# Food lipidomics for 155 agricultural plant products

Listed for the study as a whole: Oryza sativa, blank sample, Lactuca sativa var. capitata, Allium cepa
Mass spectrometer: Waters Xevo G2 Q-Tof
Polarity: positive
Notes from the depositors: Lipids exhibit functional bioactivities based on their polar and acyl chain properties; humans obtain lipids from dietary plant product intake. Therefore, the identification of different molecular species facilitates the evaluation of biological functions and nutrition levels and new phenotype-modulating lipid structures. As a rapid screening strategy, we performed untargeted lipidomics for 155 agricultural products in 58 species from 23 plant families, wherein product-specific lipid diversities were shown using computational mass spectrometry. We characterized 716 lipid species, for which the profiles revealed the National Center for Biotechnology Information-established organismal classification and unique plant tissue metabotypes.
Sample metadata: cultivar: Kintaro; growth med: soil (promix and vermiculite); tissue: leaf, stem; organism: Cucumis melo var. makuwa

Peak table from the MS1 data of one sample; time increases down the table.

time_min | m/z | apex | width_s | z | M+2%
9.26 | 894.852 | 3.6e2 | 6 | - | -
9.27 | 852.795 | 1.5e3 | 4 | 1 | -
9.27 | 1082.725 | 8.6e2 | 6 | - | -
9.27 | 1083.755 | 5.8e2 | 4 | - | -
9.27 | 118.085 | 5.3e2 | 5 | - | -
9.27 | 1085.898 | 4.6e2 | 4 | 1 | -
9.27 | 1290.430 | 3.3e2 | 3 | - | -
9.28 | 1083.707 | 1.2e3 | 3 | 1 | -
9.28 | 1007.878 | 5.8e2 | 5 | - | -
9.28 | 241.202 | 4.3e2 | 5 | - | -
9.28 | 849.767 | 3.9e2 | 3 | - | -
9.29 | 1021.878 | 1.5e3 | 6 | 1 | -
9.29 | 1063.879 | 7.1e2 | 6 | - | -
9.29 | 1050.913 | 4.0e2 | 6 | - | -
9.30 | 689.492 | 7.5e2 | 9 | - | -
9.31 | 907.512 | 7.8e2 | 2 | - | -
9.32 | 1083.726 | 1.0e3 | 8 | - | -
9.32 | 872.579 | 9.8e2 | 8 | - | -
9.32 | 1081.723 | 9.5e2 | 4 | - | -
9.32 | 996.875 | 3.4e2 | 5 | - | -
9.33 | 1084.699 | 6.7e2 | 3 | - | -
9.33 | 876.785 | 5.7e2 | 4 | - | -
9.33 | 1084.745 | 4.3e2 | 10 | - | -
9.34 | 688.481 | 1.5e3 | 5 | - | -
9.34 | 170.133 | 1.1e3 | 6 | - | -
9.34 | 829.713 | 8.2e2 | 6 | - | -
9.34 | 872.606 | 6.2e2 | 5 | - | -
9.34 | 757.552 | 3.7e2 | 6 | - | -
9.35 | 954.851 | 1.4e3 | 5 | 1 | -
9.35 | 710.472 | 8.3e2 | 6 | - | -
9.35 | 853.825 | 7.7e2 | 2 | - | -
9.35 | 714.513 | 6.8e2 | 8 | - | -
9.35 | 693.463 | 4.8e2 | 5 | - | -
9.35 | 766.649 | 4.3e2 | 4 | - | -
9.35 | 573.484 | 4.0e2 | 6 | - | -
9.35 | 889.782 | 4.0e2 | 5 | - | -
9.36 | 890.798 | 8.0e2 | 8 | - | -
9.36 | 713.491 | 4.5e2 | 5 | - | -
9.36 | 880.823 | 4.2e2 | 6 | - | -
9.36 | 889.766 | 3.9e2 | 4 | - | -
9.37 | 188.960 | 8.7e2 | 10 | - | -
9.37 | 712.501 | 7.4e2 | 4 | - | -
9.37 | 537.443 | 7.0e2 | 4 | 1 | -
9.37 | 427.377 | 5.6e2 | 8 | - | -
9.37 | 1019.874 | 3.6e2 | 6 | - | -
9.38 | 905.833 | 1.1e3 | 4 | - | -
9.38 | 536.426 | 1.0e3 | 4 | - | -
9.38 | 893.516 | 5.1e2 | 5 | - | -
9.38 | 888.777 | 4.7e2 | 6 | - | -
9.39 | 720.660 | 7.8e2 | 5 | - | -
9.39 | 694.648 | 1.7e3 | 5 | 1 | -
9.39 | 893.550 | 1.3e3 | 5 | - | -
9.39 | 190.958 | 1.1e3 | 5 | - | -
9.39 | 155.118 | 7.6e2 | 4 | - | -
9.39 | 151.123 | 5.2e2 | 10 | - | -
9.39 | 167.035 | 3.7e2 | 6 | - | -
9.39 | 695.471 | 3.5e2 | 5 | - | -
9.39 | 780.544 | 3.5e2 | 7 | - | -
9.39 | 111.092 | 1.1e3 | 6 | - | -
9.39 | 714.500 | 7.6e2 | 2 | - | -
9.39 | 129.104 | 6.7e2 | 6 | - | -
9.39 | 907.527 | 5.3e2 | 5 | - | -
9.40 | 688.493 | 1.6e3 | 12 | - | -
9.40 | 747.600 | 3.7e2 | 1 | - | -
9.40 | 866.823 | 3.6e2 | 3 | - | -
9.40 | 690.504 | 1.0e3 | 12 | - | -
9.40 | 545.502 | 7.6e2 | 3 | - | -
9.40 | 758.561 | 6.1e2 | 6 | - | -
9.40 | 895.533 | 3.9e2 | 3 | - | -
9.40 | 677.642 | 3.4e2 | 3 | - | -
9.41 | 171.149 | 5.9e2 | 3 | - | -
9.41 | 716.527 | 4.9e2 | 5 | - | -
9.41 | 424.403 | 4.8e2 | 2 | - | -
9.41 | 894.546 | 1.0e3 | 9 | - | -
9.41 | 423.400 | 8.1e2 | 6 | - | -
9.41 | 756.557 | 7.8e2 | 7 | - | -
9.41 | 721.669 | 6.9e2 | 4 | - | -
9.41 | 710.468 | 6.5e2 | 3 | - | -
9.41 | 907.658 | 4.4e2 | 3 | - | -
9.41 | 859.807 | 4.1e2 | 4 | - | -
9.41 | 137.108 | 3.6e2 | 5 | - | -
9.41 | 450.349 | 3.4e2 | 3 | - | -
9.42 | 301.214 | 6.1e2 | 4 | - | -
9.42 | 682.646 | 4.1e2 | 3 | - | -
9.42 | 677.623 | 4.1e2 | 4 | - | -
9.42 | 695.645 | 8.2e2 | 5 | - | -
9.42 | 712.488 | 7.3e2 | 8 | - | -
9.42 | 906.836 | 6.8e2 | 4 | - | -
9.42 | 397.386 | 5.2e2 | 4 | - | -
9.42 | 860.824 | 5.1e2 | 3 | 1 | -
9.42 | 793.570 | 4.1e2 | 3 | - | -
9.43 | 155.121 | 5.3e2 | 6 | - | -
9.43 | 546.510 | 5.2e2 | 3 | - | -
9.43 | 691.509 | 4.2e2 | 6 | - | -
9.43 | 844.809 | 3.4e2 | 3 | - | -
9.43 | 873.569 | 3.3e2 | 3 | - | -
9.44 | 688.481 | 1.1e3 | 2 | - | -
9.44 | 792.565 | 4.2e2 | 3 | - | -
9.44 | 125.106 | 4.8e2 | 4 | - | -
9.44 | 207.160 | 4.4e2 | 5 | - | -
